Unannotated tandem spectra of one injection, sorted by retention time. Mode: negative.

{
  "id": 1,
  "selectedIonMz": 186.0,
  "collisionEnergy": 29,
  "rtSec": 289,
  "mass": [166.8, 168.0, 165.8, 124.0, 146.9, 147.8, 125.0, 91.9, 92.8, 90.8, 141.0, 121.9, 115.8, 149.0, 146.1, 122.9, 116.9, 89.9, 154.9, 135.9, 153.9, 87.9, 134.9, 110.7, 142.9, 164.8, 103.9, 141.9],
  "abundance": [100, 54, 48, 46, 46, 41, 28, 28, 21, 19, 17, 16, 16, 15, 14, 14, 11, 10, 8, 8, 8, 8, 8, 7, 6, 6, 6, 6]
}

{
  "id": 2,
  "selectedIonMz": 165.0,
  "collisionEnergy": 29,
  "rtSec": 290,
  "mass": [136.9, 148.9, 146.9, 92.9, 164.9, 133.1, 120.9, 135.9, 100.8, 73.7, 74.8, 132.4, 134.0, 101.9, 86.8, 102.8, 148.2, 99.8, 75.8, 135.0, 60.8, 119.0, 137.9, 121.9, 59.9, 118.2, 149.9, 128.9],
  "abundance": [100, 60, 48, 35, 34, 32, 26, 25, 25, 18, 18, 17, 15, 15, 13, 13, 12, 12, 11, 10, 8, 8, 7, 7, 7, 6, 6, 6]
}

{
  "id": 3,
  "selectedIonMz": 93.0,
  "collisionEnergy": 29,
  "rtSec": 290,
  "mass": [92.7, 72.9, 60.0],
  "abundance": [100, 1, 1]
}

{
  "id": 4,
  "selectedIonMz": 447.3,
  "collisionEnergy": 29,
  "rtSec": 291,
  "mass": [148.7, 232.7, 191.1, 293.0, 130.7, 160.8, 149.8, 234.0, 315.4, 294.1, 310.9, 191.8, 178.8, 142.9],
  "abundance": [100, 66, 54, 34, 12, 10, 6, 4, 3, 3, 3, 3, 2, 2]
}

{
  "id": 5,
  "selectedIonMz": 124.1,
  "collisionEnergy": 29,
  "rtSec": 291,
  "mass": [61.7, 123.9, 79.6, 104.9, 90.9, 59.7, 103.7, 91.9, 97.0, 107.0, 80.8],
  "abundance": [100, 97, 81, 19, 12, 8, 4, 3, 3, 3, 2]
}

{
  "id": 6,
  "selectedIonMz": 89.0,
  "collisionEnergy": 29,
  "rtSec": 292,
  "mass": [88.8, 87.8],
  "abundance": [100, 14]
}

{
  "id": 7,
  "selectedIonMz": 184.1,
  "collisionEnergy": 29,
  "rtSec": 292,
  "mass": [165.9, 164.9, 88.7, 120.8, 141.0, 147.0, 139.0, 144.9, 145.9, 132.8, 164.2, 119.7, 152.9, 90.8, 140.1, 89.9, 147.9, 91.8, 92.9, 155.1, 170.9, 68.8, 131.8, 114.9, 133.9, 115.8, 110.8, 150.9],
  "abundance": [100, 80, 68, 34, 34, 26, 26, 24, 24, 20, 20, 18, 17, 16, 16, 15, 15, 14, 14, 13, 13, 12, 12, 11, 11, 10, 10, 9]
}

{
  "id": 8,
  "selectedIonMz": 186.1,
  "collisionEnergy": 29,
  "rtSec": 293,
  "mass": [166.9, 147.9, 123.9, 167.9, 125.0, 146.9, 165.8, 91.8, 92.9, 115.9, 90.9, 123.0, 145.9, 116.9, 121.9, 186.1, 148.9, 140.9, 155.0, 89.8, 134.9, 136.0, 153.9, 139.9, 109.9, 164.8, 87.6, 136.9],
  "abundance": [100, 58, 55, 51, 41, 40, 38, 28, 24, 20, 17, 16, 14, 12, 11, 11, 11, 9, 8, 8, 7, 7, 6, 6, 5, 5, 5, 5]
}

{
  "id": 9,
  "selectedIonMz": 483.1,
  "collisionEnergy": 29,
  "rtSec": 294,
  "mass": [179.0, 160.9, 321.2, 142.9, 447.1, 303.3, 465.1],
  "abundance": [100, 7, 6, 6, 5, 3, 2]
}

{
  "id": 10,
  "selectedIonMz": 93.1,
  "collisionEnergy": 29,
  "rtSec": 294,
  "mass": [92.8, 72.9, 62.1],
  "abundance": [100, 1, 1]
}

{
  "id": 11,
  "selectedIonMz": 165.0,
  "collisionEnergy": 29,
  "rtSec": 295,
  "mass": [136.9, 149.0, 165.1, 120.8, 132.9, 92.9, 147.0, 135.9, 74.9, 73.8, 100.3, 101.9, 134.0, 86.7, 102.8, 135.1, 60.9, 101.0, 75.7, 59.8, 117.9, 149.9, 118.8, 121.8, 132.1, 87.9, 84.6, 148.0],
  "abundance": [100, 76, 55, 50, 48, 43, 35, 30, 29, 24, 19, 18, 17, 17, 16, 15, 15, 15, 13, 12, 11, 10, 9, 8, 7, 7, 7, 6]
}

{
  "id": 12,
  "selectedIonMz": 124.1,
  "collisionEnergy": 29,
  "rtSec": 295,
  "mass": [61.8, 123.8, 79.7, 104.9, 90.7, 78.9, 97.0, 91.8, 103.7, 92.9, 59.9, 81.0],
  "abundance": [100, 80, 67, 27, 13, 12, 9, 8, 6, 6, 4, 3]
}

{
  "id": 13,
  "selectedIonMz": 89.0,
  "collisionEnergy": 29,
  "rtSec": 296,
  "mass": [88.8, 87.8],
  "abundance": [100, 14]
}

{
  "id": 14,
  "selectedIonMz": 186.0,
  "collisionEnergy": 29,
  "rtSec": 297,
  "mass": [166.9, 147.0, 166.0, 123.8, 167.9, 147.9, 92.9, 124.9, 91.9, 90.9, 121.9, 148.9, 115.8, 116.8, 141.0, 146.0, 122.8, 185.9, 154.0, 89.9, 155.0, 115.0, 88.8, 109.9, 102.9, 140.0, 134.8, 164.7],
  "abundance": [100, 50, 49, 47, 46, 41, 30, 28, 25, 21, 17, 15, 15, 15, 14, 13, 12, 8, 8, 8, 8, 7, 6, 6, 6, 5, 4, 4]
}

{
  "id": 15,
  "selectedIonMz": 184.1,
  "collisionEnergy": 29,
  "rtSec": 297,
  "mass": [166.0, 165.0, 88.7, 145.9, 138.9, 141.0, 147.0, 139.9, 144.9, 90.8, 155.0, 133.0, 123.7, 131.8, 89.8, 120.8, 91.8, 120.2, 127.9, 115.0, 163.9, 167.1, 150.0, 115.9, 110.6, 68.8, 153.1, 151.0],
  "abundance": [100, 62, 57, 33, 30, 25, 23, 17, 16, 15, 15, 14, 14, 12, 10, 10, 10, 9, 9, 9, 9, 8, 8, 7, 7, 7, 6, 5]
}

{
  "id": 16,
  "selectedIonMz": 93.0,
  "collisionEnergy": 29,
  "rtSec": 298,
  "mass": [92.7, 72.0],
  "abundance": [100, 1]
}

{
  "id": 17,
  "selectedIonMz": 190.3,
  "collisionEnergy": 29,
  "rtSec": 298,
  "mass": [190.1, 189.1],
  "abundance": [100, 8]
}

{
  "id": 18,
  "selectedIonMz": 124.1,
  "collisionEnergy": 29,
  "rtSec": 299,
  "mass": [61.7, 123.8, 79.5, 90.8, 104.9, 104.0, 59.7, 96.7, 92.8, 91.8],
  "abundance": [100, 80, 58, 16, 11, 7, 6, 6, 6, 4]
}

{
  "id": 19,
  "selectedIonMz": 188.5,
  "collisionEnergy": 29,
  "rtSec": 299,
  "mass": [188.3, 124.9, 169.1, 162.9, 144.9, 143.9, 161.0, 125.9, 171.0, 149.1, 143.0, 159.9, 91.9, 112.1, 142.0, 174.9, 118.9, 170.0, 159.0, 146.0, 126.9, 151.1, 70.9, 154.8, 123.1, 84.9, 89.9, 156.8],
  "abundance": [100, 4, 3, 2, 2, 2, 1, 1, 1, 1, 1, 1, 1, 1, 1, 1, 1, 1, 1, 1, 1, 1, 1, 1, 1, 1, 1, 1]
}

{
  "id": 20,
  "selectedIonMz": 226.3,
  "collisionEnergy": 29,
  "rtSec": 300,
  "mass": [208.2, 209.1, 198.0, 210.1, 181.0, 180.4, 181.9, 178.9, 199.1],
  "abundance": [100, 95, 30, 15, 10, 4, 3, 3, 3]
}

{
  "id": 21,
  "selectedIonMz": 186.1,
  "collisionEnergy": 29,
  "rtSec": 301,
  "mass": [166.8, 123.9, 167.9, 165.9, 147.0, 147.9, 91.9, 141.0, 125.1, 92.9, 122.9, 90.8, 121.9, 115.8, 134.8, 148.9, 116.8, 185.9, 135.9, 154.9, 90.1, 153.9, 115.0, 109.7, 93.8, 88.9, 164.9, 170.7],
  "abundance": [100, 42, 42, 36, 36, 29, 26, 20, 19, 19, 19, 17, 12, 12, 11, 11, 11, 10, 8, 7, 7, 6, 6, 6, 5, 5, 5, 5]
}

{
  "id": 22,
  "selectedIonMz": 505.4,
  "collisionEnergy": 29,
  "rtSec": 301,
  "mass": [343.3, 344.3, 475.2, 160.9, 313.4, 400.7, 342.3],
  "abundance": [100, 18, 7, 6, 5, 4, 3]
}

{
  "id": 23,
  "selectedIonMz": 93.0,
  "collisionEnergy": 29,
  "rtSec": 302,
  "mass": [92.8, 60.9, 59.9, 62.0, 90.9],
  "abundance": [100, 1, 1, 1, 1]
}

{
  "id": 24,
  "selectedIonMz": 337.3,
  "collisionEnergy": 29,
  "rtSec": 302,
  "mass": [140.9, 122.9, 319.1, 124.8, 194.9, 104.9, 217.1, 137.0, 110.9],
  "abundance": [100, 46, 33, 22, 20, 4, 3, 3, 3]
}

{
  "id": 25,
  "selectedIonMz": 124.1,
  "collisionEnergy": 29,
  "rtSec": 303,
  "mass": [61.7, 123.8, 79.7, 90.8, 79.1, 104.8, 104.0, 59.7, 91.8, 92.9],
  "abundance": [100, 86, 62, 16, 15, 15, 10, 8, 7, 6]
}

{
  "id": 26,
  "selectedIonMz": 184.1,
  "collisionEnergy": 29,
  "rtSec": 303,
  "mass": [166.0, 164.9, 88.9, 145.9, 146.9, 140.8, 138.9, 140.0, 124.0, 120.9, 132.8, 134.1, 154.9, 144.9, 131.9, 148.0, 119.8, 123.0, 153.0, 90.7, 91.7, 115.0, 163.9, 110.9, 154.0, 115.9, 68.8, 151.0],
  "abundance": [100, 74, 41, 28, 25, 24, 23, 23, 22, 20, 15, 15, 14, 14, 13, 13, 12, 10, 10, 9, 9, 9, 8, 8, 7, 7, 6, 6]
}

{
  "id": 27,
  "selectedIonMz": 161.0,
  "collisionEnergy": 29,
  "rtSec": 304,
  "mass": [130.9, 116.8, 132.8, 88.8, 72.8, 96.8, 112.8, 100.9, 161.0, 142.9, 114.8, 82.8, 58.9, 84.8, 115.8, 124.9, 102.8, 98.9, 74.9, 142.0, 86.8, 117.8, 128.7, 70.7, 140.9, 134.0],
  "abundance": [100, 66, 66, 44, 38, 36, 29, 29, 28, 22, 19, 17, 15, 13, 12, 10, 10, 9, 7, 6, 6, 6, 5, 5, 3, 3]
}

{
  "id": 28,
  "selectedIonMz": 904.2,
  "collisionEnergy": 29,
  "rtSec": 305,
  "mass": [401.5, 875.2, 864.4, 885.5, 617.4, 870.5, 834.7, 820.5, 868.4, 869.8, 858.2, 756.6, 796.4, 607.4, 841.7, 882.3, 832.5, 872.3, 829.5, 859.6, 822.5, 840.4, 884.7, 638.4, 483.4, 819.6, 675.4, 419.4],
  "abundance": [100, 92, 71, 67, 56, 54, 50, 49, 47, 43, 40, 39, 37, 36, 35, 32, 32, 30, 29, 29, 28, 26, 26, 25, 25, 25, 25, 23]
}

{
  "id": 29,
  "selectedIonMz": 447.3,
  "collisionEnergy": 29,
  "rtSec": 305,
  "mass": [447.3, 417.3, 347.1, 148.9, 418.3, 432.1, 158.8, 178.7, 267.1, 348.2, 241.0, 433.1, 314.4, 367.1, 315.4, 428.3],
  "abundance": [100, 23, 11, 10, 6, 5, 4, 4, 2, 2, 2, 1, 1, 1, 1, 1]
}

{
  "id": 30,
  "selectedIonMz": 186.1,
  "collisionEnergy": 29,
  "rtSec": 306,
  "mass": [166.9, 168.0, 147.0, 165.9, 123.8, 147.9, 124.9, 91.8, 92.9, 90.9, 122.9, 141.0, 115.8, 145.8, 121.9, 149.0, 116.7, 90.0, 88.8, 186.1, 134.8, 135.9, 153.9, 143.1, 155.0, 87.9, 142.0, 139.8],
  "abundance": [100, 52, 51, 42, 37, 37, 33, 30, 23, 23, 19, 19, 17, 16, 14, 14, 12, 12, 9, 7, 7, 6, 6, 6, 5, 5, 5, 5]
}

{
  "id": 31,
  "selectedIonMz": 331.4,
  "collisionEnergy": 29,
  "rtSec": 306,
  "mass": [313.3, 331.4, 314.3],
  "abundance": [100, 31, 24]
}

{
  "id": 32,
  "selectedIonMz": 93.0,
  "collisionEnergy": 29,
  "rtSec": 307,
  "mass": [92.8, 59.9],
  "abundance": [100, 1]
}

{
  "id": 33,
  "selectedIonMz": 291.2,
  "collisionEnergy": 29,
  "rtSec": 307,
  "mass": [185.0, 273.1, 247.2, 197.0, 170.9, 186.0, 274.1, 125.0, 272.5, 209.1, 289.2, 248.2, 193.0, 275.1, 199.2, 223.1, 127.0, 147.0, 245.2],
  "abundance": [100, 45, 20, 12, 10, 9, 8, 6, 6, 6, 5, 5, 5, 4, 3, 3, 3, 2, 2]
}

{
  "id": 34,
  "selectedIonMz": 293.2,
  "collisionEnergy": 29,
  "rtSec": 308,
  "mass": [275.2, 171.0, 185.0, 236.1, 249.1, 194.9, 276.2, 197.0, 186.2],
  "abundance": [100, 27, 7, 5, 3, 3, 2, 2, 2]
}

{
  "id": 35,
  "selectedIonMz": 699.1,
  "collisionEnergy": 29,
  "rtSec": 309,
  "mass": [655.4, 654.8, 417.3],
  "abundance": [100, 22, 2]
}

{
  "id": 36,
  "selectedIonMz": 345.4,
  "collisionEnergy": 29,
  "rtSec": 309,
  "mass": [313.2, 331.3, 314.3, 332.4, 327.2],
  "abundance": [100, 32, 24, 9, 3]
}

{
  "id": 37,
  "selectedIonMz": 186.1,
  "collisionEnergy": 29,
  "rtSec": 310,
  "mass": [166.9, 147.0, 168.0, 148.0, 165.9, 123.7, 91.8, 125.0, 92.8, 90.8, 141.0, 149.0, 115.9, 122.9, 146.0, 153.4, 89.9, 155.1, 186.1, 154.2, 155.9, 115.0, 121.9, 117.0, 134.8, 103.0, 110.8, 125.8],
  "abundance": [100, 52, 52, 51, 48, 41, 36, 29, 21, 16, 16, 15, 14, 12, 12, 11, 10, 9, 9, 8, 7, 7, 7, 7, 6, 6, 5, 5]
}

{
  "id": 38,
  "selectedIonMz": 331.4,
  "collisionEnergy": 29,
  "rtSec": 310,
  "mass": [313.2, 331.3, 314.2],
  "abundance": [100, 30, 23]
}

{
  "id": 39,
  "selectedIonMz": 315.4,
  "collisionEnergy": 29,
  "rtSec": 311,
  "mass": [297.3, 298.2, 279.1, 296.3, 170.9, 295.2, 313.3, 311.2, 154.9, 141.0],
  "abundance": [100, 23, 9, 9, 8, 8, 8, 5, 3, 3]
}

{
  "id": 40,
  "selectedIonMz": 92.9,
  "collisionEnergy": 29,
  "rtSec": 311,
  "mass": [92.8, 60.9, 71.9, 65.1],
  "abundance": [100, 1, 1, 1]
}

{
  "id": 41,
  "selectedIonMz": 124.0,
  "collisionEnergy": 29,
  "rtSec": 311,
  "mass": [123.7, 61.7, 79.6, 90.8, 104.9, 91.8, 104.2, 60.0, 106.1, 96.7, 80.9, 92.9],
  "abundance": [100, 88, 71, 19, 14, 8, 7, 6, 4, 4, 4, 3]
}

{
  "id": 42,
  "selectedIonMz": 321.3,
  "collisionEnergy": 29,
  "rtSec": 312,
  "mass": [303.1, 277.2, 263.3, 164.9, 276.5, 96.9, 285.3],
  "abundance": [100, 17, 7, 7, 3, 3, 2]
}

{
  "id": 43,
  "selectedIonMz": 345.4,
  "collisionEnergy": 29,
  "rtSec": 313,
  "mass": [313.3, 331.4, 314.3, 332.3, 327.2],
  "abundance": [100, 33, 23, 10, 3]
}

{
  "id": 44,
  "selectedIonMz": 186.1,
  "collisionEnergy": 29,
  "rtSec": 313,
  "mass": [167.0, 168.0, 147.9, 123.8, 165.9, 146.9, 92.7, 124.9, 91.8, 148.9, 123.1, 141.1, 90.7, 145.7, 116.9, 115.9, 121.9, 89.8, 155.1, 135.0, 142.1, 139.9, 135.9, 153.0, 109.0, 134.1, 93.9, 154.0],
  "abundance": [100, 42, 41, 37, 36, 35, 22, 21, 20, 17, 15, 15, 14, 14, 13, 13, 12, 9, 8, 7, 6, 6, 5, 5, 4, 4, 4, 4]
}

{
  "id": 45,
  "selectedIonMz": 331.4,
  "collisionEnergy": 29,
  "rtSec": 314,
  "mass": [313.3, 331.3, 314.3],
  "abundance": [100, 30, 21]
}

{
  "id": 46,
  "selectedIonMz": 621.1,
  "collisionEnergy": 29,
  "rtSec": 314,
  "mass": [537.0, 551.1, 579.1, 561.0, 519.0, 477.2, 453.2, 533.2],
  "abundance": [100, 11, 11, 6, 3, 3, 3, 2]
}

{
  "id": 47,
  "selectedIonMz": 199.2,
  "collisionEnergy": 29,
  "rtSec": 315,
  "mass": [199.1, 181.0, 183.1, 182.1],
  "abundance": [100, 3, 1, 1]
}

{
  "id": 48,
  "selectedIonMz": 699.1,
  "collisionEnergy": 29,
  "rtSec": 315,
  "mass": [655.3, 419.3, 279.4, 435.3, 417.2],
  "abundance": [100, 5, 4, 3, 3]
}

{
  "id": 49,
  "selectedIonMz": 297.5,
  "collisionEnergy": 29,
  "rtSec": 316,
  "mass": [279.2, 297.1, 156.9, 155.0, 171.0, 183.0, 280.3, 197.9, 184.0, 197.0, 253.2, 156.2, 252.2, 233.0, 251.2, 158.0, 281.1, 172.0, 170.1, 295.3],
  "abundance": [100, 95, 27, 26, 26, 25, 18, 16, 10, 9, 7, 6, 4, 3, 3, 3, 3, 3, 2, 2]
}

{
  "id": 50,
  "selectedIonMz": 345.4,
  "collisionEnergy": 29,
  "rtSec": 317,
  "mass": [313.3, 331.2, 314.2, 332.2, 327.3],
  "abundance": [100, 34, 24, 10, 3]
}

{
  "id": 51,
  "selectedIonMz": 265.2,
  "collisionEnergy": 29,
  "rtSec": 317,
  "mass": [96.7, 265.1],
  "abundance": [100, 4]
}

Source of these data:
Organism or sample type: Nicotiana tabacum
Method: LC-MS negative ion mode, Thermo LTQ
Strain: White Burley
Material: leaf
Study: M-CMV infected Nicotiana tabacum
